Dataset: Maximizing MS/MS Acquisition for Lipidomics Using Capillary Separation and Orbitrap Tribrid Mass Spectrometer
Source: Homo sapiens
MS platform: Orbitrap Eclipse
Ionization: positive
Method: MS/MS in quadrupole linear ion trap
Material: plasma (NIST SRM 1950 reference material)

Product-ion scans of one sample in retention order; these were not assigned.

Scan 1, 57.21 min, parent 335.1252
'56.910','12'
'71.013','12'
'80.994','11'
'89.066','6'
'95.095','15'
'121.008','39'
'123.022','7'
'143.048','8'
'149.144','100'
'163.195','4'
'188.936','5'
'190.887','5'
'199.141','8'
'200.944','10'
'205.105','7'
'208.220','6'
'217.155','6'
'221.138','4'
'223.838','5'
'229.078','6'
'231.013','5'
'233.162','5'
'235.157','13'
'241.028','32'
'244.949','4'
'246.905','8'
'249.157','9'
'251.716','5'
'257.121','5'
'260.811','4'
'261.802','7'
'270.865','6'
'271.937','9'
'274.799','11'
'288.846','17'
'307.186','4'

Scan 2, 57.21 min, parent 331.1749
'54.968','8'
'81.053','4'
'91.063','6'
'98.982','100'
'117.035','5'
'148.856','6'
'149.945','5'
'163.046','5'
'174.908','5'
'176.945','4'
'215.058','6'
'223.160','4'
'229.095','11'
'242.111','5'
'271.022','9'
'331.177','19'

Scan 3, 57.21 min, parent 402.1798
'56.966','29'
'70.998','31'
'73.054','15'
'99.001','10'
'125.165','11'
'129.123','10'
'149.035','45'
'150.058','10'
'152.163','9'
'167.971','9'
'170.122','15'
'173.001','21'
'221.129','14'
'221.904','13'
'222.209','32'
'223.068','43'
'223.964','48'
'225.044','30'
'225.939','72'
'226.939','100'
'228.070','87'
'228.887','11'
'240.031','29'
'241.107','42'
'241.901','28'
'275.178','12'
'297.037','18'
'298.148','99'
'300.084','25'
'302.204','12'
'314.965','17'
'316.172','25'
'331.187','16'
'345.149','15'
'361.201','10'
'382.333','13'

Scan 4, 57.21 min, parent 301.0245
'57.021','14'
'69.019','9'
'71.054','5'
'81.066','5'
'86.066','6'
'113.098','17'
'119.088','7'
'121.070','8'
'126.067','20'
'133.067','12'
'144.975','7'
'148.917','5'
'157.155','10'
'163.027','5'
'173.031','6'
'180.973','6'
'185.053','7'
'196.910','8'
'210.888','19'
'211.884','6'
'213.047','7'
'214.955','23'
'215.917','23'
'218.789','13'
'227.065','13'
'234.074','5'
'241.927','100'
'243.047','5'
'254.923','26'
'255.227','19'
'257.046','6'
'259.880','21'
'265.280','5'
'266.887','6'
'283.022','29'
'285.070','6'

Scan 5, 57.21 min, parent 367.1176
'58.903','21'
'85.054','4'
'101.032','100'
'197.050','6'
'226.128','8'
'227.100','5'
'245.023','16'
'262.975','5'
'312.178','4'
'322.133','4'
'340.136','5'

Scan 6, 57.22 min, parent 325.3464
'56.990','100'
'58.986','26'
'69.008','50'
'71.037','43'
'74.052','10'
'80.992','11'
'82.988','73'
'85.034','41'
'85.992','12'
'86.895','9'
'101.097','19'
'109.086','30'
'119.141','21'
'125.148','15'
'127.031','11'
'134.941','11'
'140.916','9'
'149.125','20'
'179.069','10'
'183.059','11'
'199.030','20'
'206.984','16'
'208.942','10'
'212.786','11'
'214.911','10'
'219.189','15'
'225.263','9'
'227.139','27'
'237.212','32'
'254.134','11'
'261.248','19'
'265.290','21'
'279.318','22'
'288.892','12'
'296.873','15'
'307.141','27'

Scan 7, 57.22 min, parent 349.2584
'56.962','22'
'58.956','5'
'100.070','5'
'101.094','5'
'112.977','7'
'119.080','10'
'146.947','100'
'149.039','19'
'173.132','4'
'177.229','5'
'197.081','4'
'210.013','5'
'228.803','34'
'247.138','5'
'260.901','4'
'262.037','5'
'279.148','8'
'289.074','7'
'331.228','10'

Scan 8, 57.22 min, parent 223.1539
'73.041','28'
'74.940','12'
'91.117','24'
'93.021','10'
'148.976','100'
'177.040','9'
'209.091','9'

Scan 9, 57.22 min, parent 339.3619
'56.986','100'
'58.964','19'
'69.018','34'
'71.001','25'
'80.894','19'
'83.027','56'
'85.010','46'
'96.949','45'
'101.007','31'
'111.104','29'
'115.005','14'
'124.952','13'
'135.063','27'
'149.054','18'
'157.018','18'
'159.035','12'
'172.090','17'
'175.109','24'
'213.974','16'
'216.017','26'
'226.084','33'
'227.277','26'
'227.871','23'
'229.074','13'
'234.009','20'
'243.109','19'
'243.923','18'
'255.790','13'
'261.042','12'
'267.223','16'
'275.012','14'
'283.095','21'
'293.232','17'
'311.109','13'
'320.856','19'
'321.337','16'

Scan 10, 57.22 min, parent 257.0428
'54.949','36'
'56.902','100'
'69.005','37'
'70.923','33'
'83.054','16'
'85.102','14'
'86.976','12'
'91.030','18'
'93.045','14'
'97.103','23'
'119.099','12'
'120.966','21'
'123.035','9'
'127.896','9'
'131.009','8'
'136.002','13'
'140.979','20'
'142.101','46'
'152.861','11'
'157.033','17'
'158.883','15'
'159.901','12'
'160.996','28'
'166.866','13'
'183.083','36'
'187.180','8'
'197.203','16'
'200.062','9'
'201.076','27'
'203.097','8'
'211.075','27'
'215.198','8'
'215.996','23'
'227.053','8'
'229.211','12'
'234.134','16'

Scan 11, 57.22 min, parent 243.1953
'54.922','100'
'56.994','53'
'67.060','18'
'68.912','10'
'70.998','10'
'81.068','24'
'81.916','10'
'86.025','23'
'94.998','22'
'101.961','43'
'109.061','9'
'112.927','88'
'116.971','34'
'123.077','32'
'141.956','35'
'143.114','9'
'148.993','39'
'154.956','16'
'155.887','29'
'157.836','10'
'159.023','33'
'161.068','10'
'166.799','10'
'169.037','11'
'171.093','32'
'173.144','21'
'177.814','17'
'182.948','17'
'197.043','15'
'199.012','14'
'201.100','20'
'202.156','9'
'216.933','10'
'225.167','12'
'226.083','9'
'227.766','9'

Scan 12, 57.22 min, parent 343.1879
'54.912','6'
'56.997','22'
'68.992','6'
'72.981','54'
'73.938','13'
'75.016','12'
'83.029','13'
'91.038','64'
'93.021','13'
'97.077','8'
'98.970','22'
'100.032','11'
'101.045','34'
'104.964','69'
'142.920','8'
'144.865','9'
'162.992','100'
'168.951','7'
'202.020','20'
'212.955','7'
'219.032','7'
'219.946','10'
'228.150','10'
'237.185','7'
'240.929','8'
'255.011','22'
'257.138','10'
'259.871','6'
'282.924','13'
'285.271','12'
'286.894','9'
'297.044','10'
'299.202','7'
'325.038','15'
'325.359','9'
'326.989','22'

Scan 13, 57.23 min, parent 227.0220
'54.987','11'
'68.991','17'
'83.038','5'
'88.000','8'
'100.075','100'
'114.070','14'
'115.058','8'

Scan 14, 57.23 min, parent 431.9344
'74.999','4'
'76.975','4'
'98.922','100'
'164.133','5'
'208.923','21'
'210.930','21'

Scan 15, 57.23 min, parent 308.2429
'54.926','5'
'57.012','44'
'58.956','46'
'67.035','5'
'71.047','9'
'72.975','5'
'84.031','5'
'84.943','5'
'89.118','9'
'98.952','9'
'100.961','100'
'101.865','7'
'109.044','5'
'114.976','12'
'120.914','10'
'132.903','5'
'138.161','9'
'149.010','9'
'151.029','7'
'157.110','7'
'166.945','7'
'167.977','4'
'170.995','12'
'188.983','7'
'214.029','6'
'231.035','6'
'234.190','6'
'235.207','6'
'237.005','5'
'248.253','9'
'252.120','5'
'264.176','6'
'266.255','7'
'272.110','6'
'289.963','6'

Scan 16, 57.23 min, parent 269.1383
'54.950','42'
'55.918','11'
'56.921','22'
'71.065','27'
'80.951','7'
'81.953','5'
'84.937','7'
'98.979','100'
'100.007','50'
'103.082','7'
'122.085','7'
'135.011','5'
'140.954','6'
'143.013','6'
'158.077','33'
'159.162','4'
'170.013','5'
'181.880','4'
'183.053','5'
'189.949','4'
'195.908','7'
'199.045','6'
'199.805','11'
'200.140','8'
'209.072','5'
'212.071','6'
'217.126','8'
'225.798','5'
'227.813','21'
'228.119','25'
'231.214','4'
'245.973','5'
'251.915','5'
'253.060','5'

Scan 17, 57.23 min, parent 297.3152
'54.935','21'
'56.927','24'
'71.077','7'
'73.077','19'
'73.944','4'
'74.971','5'
'81.049','9'
'83.079','8'
'91.014','22'
'92.999','12'
'97.022','8'
'111.135','6'
'125.079','7'
'225.019','29'
'226.066','20'
'227.024','100'
'229.050','11'
'266.978','4'
'281.003','4'
'282.817','10'
'283.135','5'

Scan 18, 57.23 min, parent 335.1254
'85.016','45'
'89.105','40'
'100.007','24'
'120.996','100'
'144.060','22'
'148.998','45'
'153.932','22'
'163.085','33'
'170.021','42'
'182.059','48'
'188.913','35'
'189.997','21'
'194.030','18'
'198.944','18'
'208.031','20'
'209.076','40'
'211.786','22'
'224.215','31'
'230.133','25'
'231.149','30'
'241.238','19'
'243.129','33'
'249.079','27'
'255.039','45'
'258.030','39'
'265.203','22'
'276.918','18'
'278.891','26'
'286.008','24'
'287.768','19'
'290.055','26'
'305.720','73'
'307.773','38'
'308.206','60'
'313.132','23'
'319.291','24'

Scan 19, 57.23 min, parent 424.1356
'56.943','8'
'59.055','4'
'98.967','100'
'115.008','8'
'207.113','4'
'237.893','5'
'242.842','4'
'282.998','6'
'301.058','12'
'308.372','4'
'351.797','4'
'352.133','10'

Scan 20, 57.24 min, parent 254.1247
'57.017','47'
'61.052','11'
'68.992','7'
'81.057','13'
'86.881','10'
'88.073','9'
'94.972','100'
'98.980','20'
'110.059','10'
'112.121','9'
'112.964','9'
'119.122','11'
'121.000','23'
'122.953','9'
'125.054','20'
'140.064','9'
'140.892','21'
'145.010','15'
'148.973','8'
'151.156','10'
'151.936','12'
'152.942','16'
'154.893','8'
'159.003','20'
'159.900','8'
'165.849','17'
'177.100','9'
'196.829','9'
'198.079','29'
'208.106','11'
'208.775','10'
'209.077','22'
'209.842','24'
'226.002','8'
'236.199','14'
'236.820','8'

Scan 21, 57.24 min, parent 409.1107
'56.972','5'
'228.974','100'
'230.918','5'
'243.885','4'
'246.789','4'
'270.958','72'
'348.991','8'

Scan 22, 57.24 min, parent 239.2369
'54.979','8'
'57.026','11'
'58.891','9'
'70.988','9'
'73.018','51'
'81.022','5'
'82.945','7'
'89.013','29'
'90.976','63'
'95.049','12'
'95.984','5'
'105.019','32'
'109.030','5'
'111.103','8'
'112.000','5'
'119.135','9'
'123.004','13'
'132.983','10'
'140.939','5'
'144.066','5'
'148.940','12'
'150.939','7'
'153.038','5'
'157.019','5'
'163.001','9'
'164.985','9'
'166.996','5'
'175.028','7'
'179.152','5'
'182.927','8'
'197.065','5'
'211.153','7'
'212.975','5'
'216.025','9'
'221.116','100'
'234.115','5'

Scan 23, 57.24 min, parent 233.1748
'54.982','7'
'57.018','40'
'58.922','27'
'71.065','7'
'77.873','7'
'80.977','7'
'83.004','7'
'85.017','40'
'93.059','7'
'95.065','24'
'99.069','14'
'100.091','16'
'100.991','11'
'104.995','13'
'107.021','11'
'113.847','7'
'118.962','14'
'121.002','30'
'131.078','9'
'145.132','44'
'146.952','7'
'152.090','11'
'157.089','10'
'158.963','37'
'161.018','26'
'162.889','100'
'164.888','8'
'170.911','20'
'177.132','29'
'186.966','16'
'190.966','14'
'202.884','29'
'205.127','12'
'215.106','33'
'217.021','37'
'218.975','78'

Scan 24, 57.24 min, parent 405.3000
'56.969','47'
'71.030','85'
'72.985','34'
'85.086','25'
'90.953','36'
'98.866','17'
'99.950','27'
'102.048','17'
'137.027','22'
'149.053','100'
'167.034','34'
'167.928','25'
'168.895','22'
'173.136','17'
'209.866','14'
'219.129','13'
'222.090','37'
'223.134','68'
'225.089','41'
'226.073','58'
'226.737','19'
'227.106','67'
'227.938','63'
'239.114','19'
'240.090','30'
'241.120','24'
'241.979','50'
'285.111','16'
'295.951','26'
'297.094','46'
'298.157','82'
'300.195','16'
'300.974','36'
'301.978','24'
'305.225','18'
'313.188','28'

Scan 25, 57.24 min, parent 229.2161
'54.914','5'
'69.018','14'
'88.086','6'
'100.079','100'
'107.939','6'
'114.059','13'
'115.026','9'

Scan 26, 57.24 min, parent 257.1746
'54.914','22'
'57.032','100'
'66.973','15'
'69.085','25'
'70.990','44'
'73.031','13'
'79.971','10'
'83.021','27'
'89.072','14'
'90.969','10'
'93.051','11'
'95.101','38'
'97.021','10'
'98.969','15'
'103.082','15'
'108.064','23'
'109.043','24'
'111.057','13'
'123.102','20'
'135.941','11'
'138.951','13'
'142.108','29'
'143.910','11'
'150.994','9'
'159.052','33'
'159.934','11'
'183.117','25'
'197.173','9'
'199.000','25'
'201.228','17'
'210.787','14'
'211.211','18'
'215.135','18'
'215.974','12'
'228.878','16'
'229.209','24'

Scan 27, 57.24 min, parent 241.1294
'56.953','59'
'67.005','27'
'68.997','89'
'70.973','23'
'72.925','19'
'81.031','36'
'83.105','70'
'85.064','20'
'86.029','28'
'90.981','29'
'93.074','43'
'95.110','43'
'96.989','25'
'99.075','21'
'100.105','30'
'105.063','32'
'107.000','17'
'109.138','34'
'112.978','20'
'114.081','18'
'120.995','33'
'135.028','23'
'139.016','22'
'156.895','38'
'163.125','20'
'166.006','20'
'168.994','19'
'173.012','17'
'180.980','40'
'184.223','21'
'185.144','22'
'197.013','28'
'212.816','40'
'213.191','24'
'222.989','100'
'231.168','18'

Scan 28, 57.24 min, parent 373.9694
'70.986','20'
'72.990','24'
'74.962','20'
'86.097','22'
'90.993','29'
'98.987','100'
'108.972','22'
'155.100','16'
'163.185','21'
'168.125','15'
'189.010','16'
'200.786','13'
'213.177','37'
'215.235','13'
'216.813','22'
'229.938','22'
'234.043','14'
'245.094','14'
'251.872','71'
'252.181','19'
'256.906','73'
'260.741','23'
'270.793','13'
'274.752','21'
'281.096','13'
'286.986','25'
'288.930','34'
'301.252','17'
'304.036','16'
'312.291','25'
'315.137','15'
'339.801','19'
'346.915','23'
'357.189','39'
'358.968','13'
'366.246','17'

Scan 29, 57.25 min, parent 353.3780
'56.974','57'
'68.925','50'
'70.998','18'
'74.054','10'
'81.045','12'
'83.045','47'
'89.034','13'
'96.997','42'
'99.069','100'
'100.048','42'
'109.011','14'
'111.153','24'
'112.006','15'
'114.887','7'
'116.888','7'
'141.003','9'
'142.812','12'
'177.920','10'
'181.048','6'
'185.140','10'
'196.778','6'
'219.003','6'
'229.887','46'
'233.201','6'
'251.169','12'
'251.927','17'
'264.317','11'
'275.968','8'
'282.220','11'
'283.065','18'
'303.062','10'
'308.105','7'
'310.871','8'
'317.324','11'
'318.256','8'
'335.119','28'

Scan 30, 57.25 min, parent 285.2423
'57.001','16'
'58.016','8'
'62.906','7'
'69.018','5'
'70.992','11'
'85.037','6'
'88.052','21'
'89.054','5'
'95.108','8'
'97.124','5'
'99.041','28'
'108.998','5'
'111.972','12'
'116.962','11'
'129.945','11'
'131.996','13'
'142.047','36'
'143.048','22'
'144.120','21'
'157.978','5'
'158.902','8'
'159.900','100'
'160.893','7'
'161.946','7'
'170.013','25'
'171.923','9'
'188.146','6'
'197.112','8'
'213.968','11'
'215.945','51'
'234.056','13'
'243.134','6'
'243.928','19'
'261.983','10'
'269.027','18'
'270.848','8'

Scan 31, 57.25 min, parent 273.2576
'55.012','22'
'68.981','80'
'70.979','23'
'83.066','53'
'84.946','44'
'108.969','32'
'117.081','34'
'119.045','21'
'123.115','30'
'124.912','19'
'129.019','46'
'141.145','37'
'143.129','36'
'145.081','20'
'149.057','45'
'159.068','39'
'162.989','23'
'165.150','37'
'171.870','28'
'173.135','19'
'175.130','53'
'185.067','33'
'187.035','30'
'191.136','22'
'199.116','60'
'203.115','23'
'213.063','34'
'215.234','18'
'217.114','35'
'226.997','56'
'231.102','20'
'237.078','19'
'238.894','18'
'244.929','34'
'254.848','100'
'255.233','67'

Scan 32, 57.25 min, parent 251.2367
'56.931','12'
'59.006','100'
'84.921','5'
'86.052','4'
'95.075','15'
'98.921','18'
'105.078','4'
'117.133','5'
'119.974','11'
'148.985','31'
'153.019','7'
'233.072','9'

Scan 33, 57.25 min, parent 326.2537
'57.014','18'
'59.002','100'
'82.990','10'
'85.108','19'
'88.012','22'
'89.054','13'
'93.125','5'
'95.040','7'
'100.056','7'
'112.939','5'
'117.093','17'
'125.063','4'
'127.930','4'
'136.112','6'
'147.027','11'
'152.972','4'
'165.173','9'
'168.043','4'
'175.080','10'
'183.174','23'
'190.199','5'
'210.184','6'
'241.974','17'
'245.162','7'
'285.953','6'

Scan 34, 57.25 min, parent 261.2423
'56.970','13'
'68.905','6'
'81.042','5'
'82.903','8'
'92.921','6'
'95.092','11'
'107.091','5'
'111.133','5'
'112.036','19'
'114.122','8'
'121.109','9'
'129.978','12'
'131.932','14'
'135.071','6'
'137.030','6'
'141.868','10'
'147.021','8'
'148.905','12'
'155.028','7'
'159.908','100'
'162.145','6'
'165.096','5'
'169.917','24'
'172.052','15'
'173.076','23'
'177.086','6'
'186.902','15'
'187.945','6'
'201.107','8'
'213.818','18'
'215.912','76'
'219.036','23'
'233.854','6'
'234.157','6'
'243.248','10'
'243.938','25'

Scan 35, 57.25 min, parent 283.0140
'54.946','11'
'88.083','38'
'142.070','100'

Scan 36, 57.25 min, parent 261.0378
'57.061','8'
'81.070','5'
'86.119','6'
'87.007','5'
'94.992','7'
'111.957','6'
'122.987','5'
'132.012','13'
'142.023','15'
'143.074','5'
'145.142','6'
'146.931','7'
'149.049','17'
'157.803','9'
'160.031','100'
'161.063','9'
'161.979','11'
'163.010','6'
'169.808','15'
'171.933','5'
'177.092','5'
'177.913','6'
'179.203','5'
'187.051','6'
'187.877','7'
'189.102','5'
'203.209','6'
'213.945','11'
'214.899','5'
'216.069','49'
'216.873','5'
'218.811','11'
'219.172','6'
'233.975','11'
'243.130','10'
'244.160','8'

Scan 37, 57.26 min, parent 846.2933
'149.146','12'
'167.137','18'
'193.889','12'
'201.991','8'
'221.038','25'
'227.091','8'
'239.140','100'
'263.970','13'
'269.001','12'
'281.006','10'
'285.912','9'
'294.861','13'
'298.980','10'
'299.306','21'
'313.135','11'
'366.125','8'
'369.104','28'
'415.089','17'
'439.266','7'
'441.345','14'
'479.998','13'
'498.844','7'
'510.278','19'
'558.222','12'
'605.060','13'
'623.495','7'
'625.857','7'
'632.570','10'
'637.769','9'
'657.991','10'
'659.531','17'
'676.082','8'
'791.758','17'
'816.548','23'
'828.285','9'
'837.417','27'

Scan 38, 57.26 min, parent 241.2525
'54.929','46'
'56.985','66'
'66.911','19'
'68.976','100'
'72.981','17'
'81.060','39'
'90.969','26'
'93.027','17'
'95.078','24'
'97.088','40'
'98.945','16'
'105.032','50'
'109.057','50'
'111.038','52'
'114.056','41'
'121.135','29'
'123.127','16'
'125.013','19'
'135.005','22'
'138.988','25'
'142.994','22'
'147.093','19'
'153.032','21'
'155.110','30'
'157.028','37'
'159.055','18'
'167.069','14'
'172.065','14'
'181.067','19'
'185.003','27'
'195.215','19'
'197.095','35'
'199.115','19'
'205.069','16'
'212.993','39'
'222.981','86'

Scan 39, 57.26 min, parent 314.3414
'54.899','51'
'56.957','6'
'81.067','28'
'91.088','100'
'92.037','56'
'99.097','10'
'148.977','41'
'149.990','31'
'225.152','60'

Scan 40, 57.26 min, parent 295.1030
'56.991','20'
'57.991','7'
'69.081','8'
'70.017','11'
'71.064','16'
'73.025','35'
'74.067','20'
'81.101','7'
'84.057','16'
'84.954','6'
'87.061','20'
'87.968','9'
'94.941','8'
'97.058','7'
'99.044','28'
'102.983','7'
'138.916','8'
'147.107','10'
'151.094','8'
'153.095','11'
'177.065','10'
'195.030','12'
'196.080','7'
'225.006','8'
'225.972','42'
'226.891','38'
'227.220','27'
'227.994','100'
'228.825','15'
'229.976','12'
'230.742','9'
'238.054','9'
'281.119','7'
'281.787','13'
'282.148','21'
'283.871','8'
